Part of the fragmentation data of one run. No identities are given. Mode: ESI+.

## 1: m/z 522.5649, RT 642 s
95.0850|3;109.1037|5;113.0191|4;172.0426|4;201.1606|4;231.1705|4;239.2422|3;242.2887|4;254.2481|4;268.2634|3;270.2838|8;271.3046|4;300.3268|4;328.3524|4;340.3915|5;352.3561|6;368.3522|4;370.3589|11;519.3597|4;520.4654|4;520.5896|6;522.5596|100

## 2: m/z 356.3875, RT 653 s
114.1317|4;144.1065|2;156.1760|2;173.1116|2;213.2383|3;240.2682|3;254.2921|3;272.2940|5;282.3199|4;283.3181|2;287.1136|2;300.3319|5;301.3115|3;310.3483|27;311.3479|10;338.3321|3;338.3777|3;354.4084|100;356.3901|12

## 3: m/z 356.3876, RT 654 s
176.0366|2;202.2161|2;256.3049|3;268.2994|5;282.3106|2;284.3302|2;287.1665|2;300.3245|23;301.3343|4;310.3441|23;311.3476|6;312.3478|2;340.3781|3;354.4080|100;356.3884|11

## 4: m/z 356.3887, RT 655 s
114.1271|2;118.1277|3;158.1526|2;202.2200|2;226.2651|3;247.0973|2;254.2850|6;268.2852|4;273.3021|2;282.3131|9;283.3250|6;286.3107|7;300.2111|2;300.3251|92;301.3279|21;302.3314|4;310.3459|36;311.3524|9;312.3609|2;338.3763|3;354.4079|100;356.3886|7

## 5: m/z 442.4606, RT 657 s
142.1265|7;184.2098|6;241.2697|5;282.3196|7;300.3250|15;301.3245|9;310.3476|10;317.3121|4;338.3787|53;339.3856|11;340.3914|100;341.3983|13;342.3387|5;352.3913|6;356.3917|63;357.3903|20;384.4142|6;394.3419|4;394.4376|7;424.4420|19;425.4592|5;440.4404|9

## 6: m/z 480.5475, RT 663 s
95.0891|5;120.0893|4;156.1450|5;161.0770|4;256.3016|8;284.3252|5;286.3020|5;312.3469|3;317.1439|5;352.3608|8;354.3635|4;356.3816|14;357.3892|9;377.3148|4;433.3448|6;478.5352|5;480.5475|100

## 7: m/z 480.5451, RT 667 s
135.0798|3;158.1565|4;219.1036|3;225.2319|3;254.2870|4;256.2988|3;257.3065|3;275.1539|3;282.3123|6;286.3134|3;300.3302|7;301.3237|3;338.3494|3;338.3784|8;340.3871|3;352.3607|9;356.3907|21;357.3900|9;358.3900|4;370.3683|3;412.4570|3;480.5475|100

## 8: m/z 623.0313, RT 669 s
274.9363|17;291.9370|15;300.3287|19;301.3287|11;331.9609|15;351.9497|12;353.9690|11;371.9846|9;393.9708|28;413.9749|15;415.9730|13;455.9738|21;457.9833|12;475.9938|11;477.9879|38;494.0139|12;540.0020|100;541.0049|9;558.0108|15;558.0479|12;620.7031|45;623.0346|78

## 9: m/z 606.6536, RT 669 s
266.2475|5;267.2726|10;282.3168|6;283.2546|5;284.2921|10;289.1094|4;296.3250|4;298.3026|5;309.1448|7;323.3308|6;324.3358|10;327.3988|6;328.3545|4;469.1986|9;473.3286|5;559.4871|4;603.3915|8;604.6667|8;606.6526|100

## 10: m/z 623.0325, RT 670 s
125.9918|15;267.9569|10;268.9855|9;282.3096|12;287.9555|10;300.3289|31;354.9489|11;373.9695|14;393.9731|17;413.9814|17;415.9670|9;477.9899|38;478.9888|11;493.9992|10;494.5374|9;540.0057|95;541.0118|20;558.0180|71;605.6432|11;620.6672|26;620.7089|83;623.0309|100

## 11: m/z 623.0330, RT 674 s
267.9501|9;300.3254|29;311.9560|14;312.3624|9;329.9523|9;331.9499|14;349.9596|10;351.9636|18;353.9520|11;371.9692|14;393.9671|14;413.9709|30;455.9813|21;457.9816|9;475.9908|35;477.9814|60;478.9890|9;540.0064|100;541.0132|28;558.0128|20;620.7033|51;623.0301|83

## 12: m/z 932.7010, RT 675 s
318.1630|12;319.2231|16;320.2301|12;333.1625|11;335.2179|25;597.4941|17;635.4640|26;636.4534|26;637.4787|37;638.4831|20;651.4502|25;653.4642|21;654.4719|13;932.7014|100

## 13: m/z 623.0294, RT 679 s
269.9356|9;291.9466|10;300.3200|28;301.3395|10;331.9527|9;338.3815|14;351.9552|18;393.9729|14;395.9595|10;413.9762|22;415.9741|19;455.9858|29;475.9892|27;477.9850|40;479.0008|17;540.0005|100;541.0046|9;558.0188|26;579.4493|9;620.7048|36;621.3559|15;623.0278|59

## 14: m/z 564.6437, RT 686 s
207.2176|1;254.2490|1;256.2983|1;281.2948|7;282.2793|40;283.2813|10;284.2932|1;284.3324|2;299.3061|7;300.3071|2;309.2969|1;309.3287|7;310.3110|42;311.3100|8;312.3168|1;312.3608|1;327.3358|8;328.3463|1;371.3843|1;562.4009|1;562.6321|2;564.6432|100

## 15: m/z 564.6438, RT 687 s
133.9743|1;256.2973|1;267.2688|1;281.2970|6;282.2792|54;283.2832|9;284.2864|1;284.3328|2;299.3078|10;300.3107|1;301.3045|1;309.3253|6;310.3099|40;311.3116|7;312.3655|1;327.3386|6;328.3459|2;340.3921|1;350.1573|1;562.6281|2;564.6437|100

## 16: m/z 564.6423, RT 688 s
256.3031|1;281.2942|6;282.2786|32;283.2801|4;284.2847|1;284.3305|1;299.3045|4;300.3068|2;309.3228|4;310.2544|1;310.3102|35;311.3138|6;312.3140|1;312.3568|1;327.3375|5;328.3410|1;329.3235|1;352.3562|1;458.4944|1;548.5722|1;562.6259|2;564.6426|100

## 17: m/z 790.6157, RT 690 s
176.0319|3;187.0350|3;209.0851|2;265.1475|2;362.2944|2;420.2715|20;421.2679|8;722.4643|2;722.5247|2;722.6291|100;723.6341|57;724.6353|14

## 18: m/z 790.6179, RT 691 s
120.9896|4;265.1279|2;301.2194|2;327.2117|1;333.2711|1;340.2836|2;384.2638|2;420.2206|2;420.2696|14;421.2656|4;421.2894|5;722.6237|100;723.4628|1;723.6313|52;723.7384|1;724.6339|9;725.6589|2

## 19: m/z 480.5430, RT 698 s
95.0905|8;154.1587|5;172.2111|5;193.1221|5;200.2000|8;233.0512|5;267.2225|5;281.1470|5;283.3202|5;323.3352|16;328.3540|10;338.3549|7;352.3329|6;352.3851|10;356.3822|8;356.4100|6;357.3921|10;369.1989|5;370.4117|6;373.3312|6;437.2015|6;480.5502|100

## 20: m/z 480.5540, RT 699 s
123.1192|7;130.1262|6;137.1378|7;157.0136|6;158.1512|8;159.1143|7;198.2223|6;212.1045|6;222.1091|5;228.2717|10;244.2549|7;282.3158|7;284.2987|6;300.3215|5;328.3631|20;340.3608|9;340.3878|5;343.2233|7;352.3643|10;356.3877|38;357.4047|6;480.5495|100

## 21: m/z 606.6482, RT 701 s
138.1354|41;142.1250|40;208.1077|40;284.3340|64;286.2893|32;295.2427|41;300.3353|32;323.3294|100;328.3623|88;352.4000|45;361.2466|39;370.3670|42;475.4146|32;534.3531|38;604.5927|57

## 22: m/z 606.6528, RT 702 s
135.1128|6;209.0846|6;284.3363|7;324.3241|6;337.1570|6;342.1288|6;352.3935|6;561.3184|5;565.4205|6;566.4418|6;606.6497|100

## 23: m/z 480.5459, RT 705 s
149.1408|7;258.2615|7;300.3210|9;301.3318|6;312.3674|7;325.3488|5;328.3527|35;329.3687|10;338.3743|7;340.3857|5;355.3783|6;356.3937|23;357.3931|7;394.4312|8;395.4482|7;403.2149|6;480.5454|100

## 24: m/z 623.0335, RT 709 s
204.9774|14;225.9984|9;282.3292|11;287.9436|9;300.3016|9;300.3339|16;309.9554|11;331.9579|20;333.9543|10;351.9590|10;393.9664|34;395.1902|9;413.9814|13;415.9708|15;455.9839|32;476.0039|9;477.9943|51;539.9667|12;540.0062|79;558.0068|21;620.7054|24;623.0306|100

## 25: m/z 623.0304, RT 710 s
124.0009|12;125.9911|35;290.9328|17;300.3268|37;308.9401|14;331.9545|16;351.9580|21;354.9398|12;393.9784|25;411.9786|11;413.9538|14;413.9883|17;415.9728|32;455.9868|21;457.9760|11;477.9974|34;540.0102|91;541.0145|21;558.0164|40;604.6405|12;620.7130|33;623.0288|100

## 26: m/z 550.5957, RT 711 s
153.0844|5;205.0174|5;233.1163|4;237.1115|4;254.2828|4;267.2704|11;270.2030|4;272.2928|12;295.1192|4;296.3289|19;298.3072|8;300.3247|6;339.3864|10;356.3874|9;401.3024|4;457.2907|4;459.2578|5;465.5128|5;548.4958|5;550.5889|100

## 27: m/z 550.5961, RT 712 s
95.0853|8;163.1596|7;193.1581|6;212.2319|8;228.1518|7;267.0086|7;267.2693|23;268.2758|7;284.3317|11;295.3082|6;296.2888|6;296.3265|9;298.3106|14;314.3067|9;326.3731|6;356.3340|6;356.3958|19;410.4535|7;428.9566|6;534.5997|6;548.4919|7;550.5945|100

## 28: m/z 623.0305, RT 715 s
227.9366|9;290.9145|10;291.9279|8;300.3231|32;301.3353|8;331.9525|16;339.3801|9;393.9720|29;413.9785|13;415.9685|9;455.9865|24;475.9977|28;477.9944|34;494.0067|17;540.0044|85;541.0164|9;558.0168|32;604.6431|10;620.7068|32;621.4250|15;621.5091|11;623.0309|100

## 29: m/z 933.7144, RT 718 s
95.0852|7;173.1380|6;319.2140|11;320.2144|7;335.2148|14;388.2013|6;631.5071|6;637.4818|12;638.4700|15;653.4592|10;931.6871|8;933.7110|100

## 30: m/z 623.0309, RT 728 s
269.9381|7;287.9485|5;289.9441|7;300.3285|10;331.9579|12;333.9492|6;351.9629|8;353.9490|7;393.9682|26;413.9753|12;415.9681|18;416.9666|6;455.9856|22;457.9833|9;475.9964|21;477.9861|46;540.0059|100;541.0120|11;558.0153|37;620.6308|5;620.7080|37;623.0326|100

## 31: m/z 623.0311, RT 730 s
245.9324|4;287.9461|4;289.9461|6;290.9315|4;291.9402|4;309.9551|4;331.9563|12;351.9594|8;353.9578|7;373.9659|4;393.9698|19;413.9773|16;415.9744|11;455.9895|19;457.9810|6;475.9895|17;477.9881|37;540.0056|90;541.0101|11;558.0169|28;620.7058|23;623.0322|100

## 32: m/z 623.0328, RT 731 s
269.9419|6;287.9433|5;289.9439|11;291.9374|6;311.9476|8;331.9528|15;351.9588|6;354.9385|5;373.9635|5;393.9706|23;413.9777|10;415.9683|13;455.9843|24;457.9903|5;475.9925|29;477.9890|46;478.9884|5;540.0027|92;541.0081|10;558.0170|35;620.7072|19;623.0310|100

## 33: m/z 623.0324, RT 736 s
216.9226|7;226.9513|9;267.9406|6;289.9432|6;291.9381|13;331.9554|15;349.9647|5;351.9555|6;373.9637|7;393.9713|27;413.9763|16;415.9719|14;455.9890|24;457.9836|5;475.9942|19;477.9907|45;478.9854|6;540.0054|100;541.0108|9;558.0157|36;559.0209|6;623.0307|97

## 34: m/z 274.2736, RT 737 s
102.0921|5;108.0842|6;149.0697|9;150.1020|5;172.0874|5;228.2268|4;230.1394|14;230.2539|7;231.1429|10;254.2430|5;256.2694|14;257.2742|6;272.2358|5;274.2728|100

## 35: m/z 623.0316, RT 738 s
226.9518|5;274.9327|4;289.9423|7;291.9383|4;329.9590|6;331.9537|10;351.9589|9;393.9677|22;395.9630|5;411.9799|6;413.9776|14;415.9726|14;455.9857|20;457.9849|6;475.9920|20;477.9896|37;478.9818|7;540.0053|100;541.0077|14;558.0180|32;559.0259|5;623.0347|84

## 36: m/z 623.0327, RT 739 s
125.9934|6;269.9363|5;274.9297|5;287.9522|4;289.9435|7;291.9399|4;331.9541|12;351.9612|11;353.9545|5;393.9692|28;395.9647|6;411.9843|5;413.9749|12;415.9748|19;455.9846|16;457.9840|8;475.9933|23;477.9904|42;540.0057|100;541.0065|9;558.0166|30;623.0336|98

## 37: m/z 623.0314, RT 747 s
269.9369|5;287.9469|4;289.9446|6;290.9270|5;331.9547|12;333.9492|5;351.9597|8;353.9559|4;373.9624|5;393.9704|22;395.9702|4;413.9758|13;415.9721|13;455.9867|18;457.9849|6;475.9937|20;477.9881|37;540.0052|97;541.0087|11;558.0167|36;623.0318|100

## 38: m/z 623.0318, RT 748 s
287.9473|5;289.9424|6;290.9282|4;291.9388|5;329.9579|5;331.9534|10;333.9504|4;351.9593|9;373.9621|4;393.9697|21;413.9763|17;415.9712|14;455.9853|21;457.9835|7;475.9935|21;477.9894|41;478.9884|4;540.0051|100;541.0074|12;558.0156|32;559.0197|4;623.0315|98

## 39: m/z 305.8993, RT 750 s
114.9875|7;150.9862|8;171.8659|6;172.8629|19;180.9016|6;190.8722|8;202.1080|11;202.8743|11;214.8984|7;215.9010|18;224.8979|11;225.9014|10;226.8949|100;228.8831|6;232.9068|7;247.8625|10;252.9172|7;253.8809|6;253.9000|7;254.8899|20;262.9033|10;266.8963|6

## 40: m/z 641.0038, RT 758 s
162.0081|7;199.0295|6;250.9495|10;266.9157|8;338.0060|6;380.8907|10;442.2019|6;447.9196|6;518.0148|7;526.6876|6;528.7159|6;530.6915|7;534.6442|7;554.3802|7;572.6666|6;595.7432|6;602.0237|100;602.7698|6;603.0156|6;620.7037|8;622.0494|15;639.2587|7

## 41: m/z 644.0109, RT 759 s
168.0028|6;212.9162|7;250.9412|7;394.9600|7;455.9779|8;461.7213|9;465.8470|6;474.8286|6;517.9897|8;520.0347|7;537.7103|7;538.3279|9;582.0142|13;591.6780|6;602.0200|39;603.0278|9;622.0145|14;623.0369|9;624.6785|7;638.9731|7;639.9772|7;644.0126|100

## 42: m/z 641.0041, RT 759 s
205.9414|10;250.9365|12;252.9524|8;254.1964|9;266.9198|9;284.9461|9;344.8517|8;360.8622|8;466.7204|9;478.0011|12;483.1485|9;516.8041|9;539.9944|12;542.2371|10;547.8921|11;557.1725|8;582.0292|9;602.0214|100;603.0309|9;607.9623|10;622.0234|20;641.0122|19

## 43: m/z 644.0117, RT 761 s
105.0055|7;250.9367|12;266.9035|10;299.9851|6;331.9795|7;383.8612|7;413.9700|9;453.9978|10;455.9777|8;486.8512|6;517.9984|8;520.0057|12;532.7246|6;540.0121|18;582.0059|17;602.0219|85;603.0289|16;619.9589|9;622.0331|19;637.9588|6;639.9734|8;644.0144|100

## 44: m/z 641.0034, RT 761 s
250.9442|7;259.9843|4;266.9125|12;390.7620|5;413.9875|4;422.8806|4;451.2043|4;491.7372|5;502.0032|4;516.8044|5;519.9905|7;521.0032|4;540.0270|5;543.8539|4;550.8336|5;569.6790|5;582.0372|4;602.0220|100;603.0302|6;622.0339|9;637.9855|4;641.0076|22

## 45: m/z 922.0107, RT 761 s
117.9929|6;136.0769|6;262.1654|6;267.8382|5;301.1401|6;400.8645|6;471.2033|6;487.0291|6;578.8607|6;601.0032|5;604.7056|7;622.0309|24;624.0381|6;703.6281|5;705.9823|15;725.2610|5;735.6317|6;739.1733|6;830.9971|6;875.4664|6;922.0129|100

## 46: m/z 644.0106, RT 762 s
164.9636|5;204.9752|6;232.9276|5;236.0473|6;337.2029|8;434.8097|6;455.9908|7;477.9792|6;518.0112|11;521.9980|9;529.7656|6;534.6625|6;538.0032|8;540.0124|8;541.9168|6;582.0159|13;602.0249|75;602.9679|6;603.0372|17;622.0287|14;637.9817|11;644.0099|100

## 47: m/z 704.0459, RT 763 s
185.1241|4;214.9168|5;250.9389|12;266.9129|6;268.9358|4;351.0168|5;387.3335|5;437.1966|4;446.9060|5;461.7809|6;484.8431|5;516.7548|5;540.7513|5;547.7427|5;602.0147|25;622.0454|13;623.0552|5;623.9940|5;627.6535|4;630.4916|4;644.0074|100;645.0143|33

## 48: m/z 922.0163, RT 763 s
278.9681|4;281.8646|4;292.9559|4;301.1432|4;307.0060|5;372.0493|3;444.8094|4;498.8211|4;525.7438|5;526.3135|4;602.0297|6;622.0327|31;623.0315|5;623.6802|4;664.5741|5;705.9824|7;763.1315|4;788.2661|4;793.9698|4;816.6978|3;837.9650|4;922.0128|100

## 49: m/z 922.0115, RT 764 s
132.9720|5;214.9015|7;266.9188|7;297.9372|6;302.9521|6;316.9734|6;380.8875|7;575.7269|6;593.8719|6;602.0168|7;616.9087|5;622.0226|17;705.9825|12;713.1082|6;718.0735|6;755.9299|6;757.2953|6;792.6943|7;831.9792|5;878.0864|5;922.0099|100

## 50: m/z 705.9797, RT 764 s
214.9226|5;268.9547|4;318.7854|5;331.9512|4;336.9427|4;471.9205|4;537.2207|4;545.8593|4;547.0316|4;547.8470|4;551.1744|4;554.7584|6;562.0018|4;569.3323|4;602.0197|15;603.0521|10;622.0305|13;644.0097|100;645.0333|8;645.9962|5;685.9700|4;705.9803|39

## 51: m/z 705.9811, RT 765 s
139.9772|6;204.9783|7;247.9218|7;266.9122|5;308.9471|6;383.2431|6;399.0040|6;456.0033|7;500.8329|6;507.7073|6;511.5918|11;582.0362|7;602.0217|39;622.0261|25;623.0450|5;643.9074|6;644.0093|100;645.0106|7;685.9672|7;705.9846|40

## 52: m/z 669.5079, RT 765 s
250.9424|5;309.9497|3;362.8211|3;369.9935|3;498.1409|3;510.8467|3;511.1495|3;521.6519|3;538.0120|3;540.0193|4;558.0187|3;582.0122|4;592.8249|3;602.0204|24;603.0306|6;608.0336|3;622.0302|100;623.0320|14;641.0108|4;641.5179|3;648.9952|5;658.0139|4

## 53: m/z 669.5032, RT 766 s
242.9404|3;290.9725|3;393.9719|3;477.9842|3;501.9826|3;519.9860|2;540.0027|7;549.4437|3;566.3685|2;570.9243|3;582.0140|3;602.0219|22;603.0283|6;604.0284|4;620.9301|3;622.0317|100;622.1259|3;623.0364|14;639.0156|3;641.0034|6;648.9900|3;650.9926|3

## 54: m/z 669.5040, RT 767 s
204.9843|3;318.9062|3;455.9738|3;477.9894|4;485.1591|3;525.9084|3;540.0138|12;570.3634|2;573.0697|3;582.0121|3;582.2095|3;585.3074|3;589.0892|3;592.9438|3;602.0200|26;603.0406|5;622.0262|100;622.9217|3;623.0366|18;624.0276|6;641.0595|4;657.9988|3

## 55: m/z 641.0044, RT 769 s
258.9211|2;289.9485|2;416.9552|3;435.9785|2;518.0049|8;527.1361|2;528.2794|3;528.7744|2;539.9974|4;556.9492|2;581.9791|3;582.0094|7;599.9532|4;602.0247|100;603.0323|15;619.9502|3;619.9944|3;622.0275|4;623.0424|2;637.9802|6;639.2409|2;641.0051|14

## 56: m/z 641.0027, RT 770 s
95.0860|2;146.0087|3;398.9257|3;455.9936|3;463.0768|3;475.9945|4;504.7731|2;518.0002|7;538.0153|5;540.0026|9;542.0137|3;562.0101|3;563.2974|3;568.7020|3;582.0117|6;597.9586|3;601.9219|4;602.0264|100;603.0259|16;622.0287|8;637.9731|3;641.0103|8

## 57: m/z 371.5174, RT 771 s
156.9990|74;229.9214|54;243.9412|39;245.8975|35;245.9360|65;247.9312|62;265.9423|47;269.9411|66;270.9759|71;271.9319|100;280.9784|41;287.9458|35;311.9467|45;331.9507|57;352.9613|35;355.9512|39

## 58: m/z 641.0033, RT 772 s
125.9912|3;188.0059|2;364.9606|3;456.0099|2;518.0005|4;519.0216|3;538.0195|2;539.9923|3;540.0201|5;540.9953|2;562.0011|2;563.0176|2;582.0181|12;583.0204|3;601.9578|6;602.0221|100;603.0265|14;604.0280|5;617.9948|3;622.0269|3;637.9680|5;641.0002|9

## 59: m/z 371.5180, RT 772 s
138.9888|26;186.9937|26;270.9808|35;288.9837|28;289.9914|36;290.9777|35;293.1817|25;309.0041|43;310.9899|100;318.9969|25

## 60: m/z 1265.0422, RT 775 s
566.4052|6;622.0275|45;623.0372|6;644.0149|100;644.9940|13;645.0327|9;646.0171|6;813.4698|6;822.9651|6;852.2580|7;863.2476|11;874.3887|6;946.9166|7;1091.3228|6

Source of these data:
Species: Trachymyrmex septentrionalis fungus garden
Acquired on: maXis
This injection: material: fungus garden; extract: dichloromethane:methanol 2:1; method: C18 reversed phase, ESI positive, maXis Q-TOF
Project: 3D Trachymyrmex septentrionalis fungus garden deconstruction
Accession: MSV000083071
